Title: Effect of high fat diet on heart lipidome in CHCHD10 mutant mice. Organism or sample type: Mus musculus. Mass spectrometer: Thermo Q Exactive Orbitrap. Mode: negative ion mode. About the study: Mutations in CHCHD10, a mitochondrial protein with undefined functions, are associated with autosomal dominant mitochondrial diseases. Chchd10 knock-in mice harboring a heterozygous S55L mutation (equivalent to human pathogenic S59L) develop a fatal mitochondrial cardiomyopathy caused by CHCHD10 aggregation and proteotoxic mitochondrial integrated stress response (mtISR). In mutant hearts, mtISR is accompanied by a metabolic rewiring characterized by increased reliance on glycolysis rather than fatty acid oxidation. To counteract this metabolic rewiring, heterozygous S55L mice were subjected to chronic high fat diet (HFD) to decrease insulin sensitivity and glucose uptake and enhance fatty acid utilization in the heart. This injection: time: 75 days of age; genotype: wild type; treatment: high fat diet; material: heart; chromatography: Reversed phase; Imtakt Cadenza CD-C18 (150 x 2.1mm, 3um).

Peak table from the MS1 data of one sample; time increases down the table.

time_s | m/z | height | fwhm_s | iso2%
9 | 235.9266 | 4.8e5 | 5 | -
9 | 231.9321 | 4.3e5 | 5 | -
9 | 225.8979 | 1.6e5 | 5 | -
9 | 239.9499 | 1.4e5 | 5 | -
9 | 834.5319 | 1.2e5 | 5 | -
9 | 465.7877 | 1.2e5 | 5 | -
9 | 348.8600 | 1.1e5 | 5 | -
9 | 494.7911 | 1.1e5 | 5 | -
9 | 252.9168 | 1.0e5 | 5 | -
9 | 266.9689 | 9.1e4 | 5 | -
9 | 496.7914 | 7.6e4 | 5 | -
9 | 790.5425 | 6.1e4 | 5 | -
9 | 207.9316 | 5.7e4 | 5 | -
9 | 227.8950 | 5.7e4 | 4 | -
9 | 349.8682 | 4.8e4 | 9 | -
10 | 336.8595 | 2.0e5 | 13 | -
11 | 232.7644 | 1.3e5 | 8 | -
11 | 234.7619 | 8.3e4 | 8 | -
11 | 466.8176 | 6.8e4 | 19 | -
11 | 230.7668 | 6.7e4 | 9 | -
11 | 468.8181 | 6.0e4 | 16 | -
14 | 320.8870 | 1.1e5 | 34 | -
15 | 214.8805 | 7.3e4 | 27 | -
86 | 304.9149 | 9.0e4 | 96 | -
107 | 690.0291 | 5.5e4 | 6 | -
108 | 628.0580 | 1.9e5 | 7 | 6
108 | 806.1346 | 5.1e4 | 6 | -
109 | 542.0710 | 2.3e5 | 6 | 13
109 | 560.0815 | 1.5e5 | 7 | -
109 | 311.1695 | 1.5e5 | 106 | -
109 | 565.0494 | 1.3e5 | 7 | -
109 | 297.1537 | 5.7e4 | 108 | -
111 | 784.1524 | 4.8e5 | 7 | 10
111 | 336.0169 | 4.8e5 | 7 | -
111 | 314.0196 | 3.5e5 | 5 | -
111 | 665.2167 | 2.8e5 | 6 | -
111 | 533.1069 | 2.6e5 | 7 | -
111 | 613.1417 | 2.6e5 | 6 | -
111 | 231.9321 | 2.1e5 | 6 | -
111 | 445.0542 | 1.9e5 | 6 | -
111 | 325.0155 | 1.8e5 | 5 | -
111 | 239.0349 | 1.7e5 | 5 | -
111 | 536.1158 | 1.5e5 | 5 | -
111 | 711.2221 | 1.4e5 | 6 | -
111 | 325.1851 | 1.4e5 | 104 | -
111 | 224.0239 | 1.3e5 | 4 | -
111 | 611.1462 | 1.3e5 | 13 | -
111 | 586.0977 | 1.2e5 | 6 | -
111 | 386.0342 | 1.2e5 | 5 | -
111 | 827.2703 | 1.1e5 | 6 | -
111 | 430.9933 | 1.1e5 | 4 | -
111 | 572.1160 | 9.6e4 | 5 | -
111 | 662.1594 | 8.8e4 | 6 | -
111 | 339.2007 | 8.4e4 | 40 | -
111 | 280.0139 | 7.8e4 | 4 | -
111 | 369.0434 | 7.8e4 | 6 | -
111 | 1366.9816 | 7.6e4 | 109 | -
111 | 290.1729 | 6.6e4 | 6 | -
111 | 782.1372 | 5.7e4 | 7 | -
111 | 353.0489 | 5.7e4 | 4 | -
111 | 629.1369 | 5.6e4 | 6 | -
111 | 305.0292 | 5.5e4 | 5 | -
111 | 1266.9882 | 5.5e4 | 109 | -
111 | 571.1314 | 5.4e4 | 5 | -
111 | 873.2764 | 4.8e4 | 5 | -
112 | 259.0228 | 5.0e5 | 19 | -
112 | 324.0948 | 3.6e5 | 5 | -
112 | 300.0396 | 3.6e5 | 8 | -
112 | 308.0995 | 3.4e5 | 5 | -
112 | 362.0517 | 2.8e5 | 7 | -
112 | 220.0401 | 2.3e5 | 6 | -
112 | 254.0346 | 2.1e5 | 8 | -
112 | 302.0559 | 2.0e5 | 5 | -
112 | 300.0496 | 1.9e5 | 8 | -
112 | 323.0293 | 1.5e5 | 8 | -
112 | 289.0335 | 1.4e5 | 18 | -
112 | 298.0244 | 1.3e5 | 4 | -
112 | 225.0998 | 1.3e5 | 7 | -
112 | 437.0104 | 1.2e5 | 7 | -
112 | 236.0240 | 9.9e4 | 7 | -
112 | 307.0680 | 9.9e4 | 5 | -
112 | 322.0452 | 9.7e4 | 15 | -
112 | 253.0507 | 9.1e4 | 5 | -
112 | 274.1781 | 7.4e4 | 5 | -
112 | 595.1439 | 6.0e4 | 5 | -
112 | 230.1514 | 6.0e4 | 6 | -
112 | 299.0384 | 5.8e4 | 5 | -
112 | 582.1924 | 5.4e4 | 5 | -
113 | 229.0121 | 4.2e5 | 20 | -
113 | 241.0924 | 8.4e4 | 5 | -
113 | 549.1686 | 7.0e4 | 6 | -
113 | 357.9988 | 6.5e4 | 13 | -
113 | 327.0109 | 5.0e4 | 6 | -
114 | 369.0225 | 4.7e5 | 8 | -
114 | 248.9609 | 1.7e5 | 8 | -
114 | 414.0444 | 1.6e5 | 7 | -
114 | 452.9844 | 1.3e5 | 12 | -
114 | 430.0185 | 1.1e5 | 8 | -
115 | 384.9966 | 5.2e5 | 9 | -
115 | 228.0518 | 2.7e5 | 7 | -
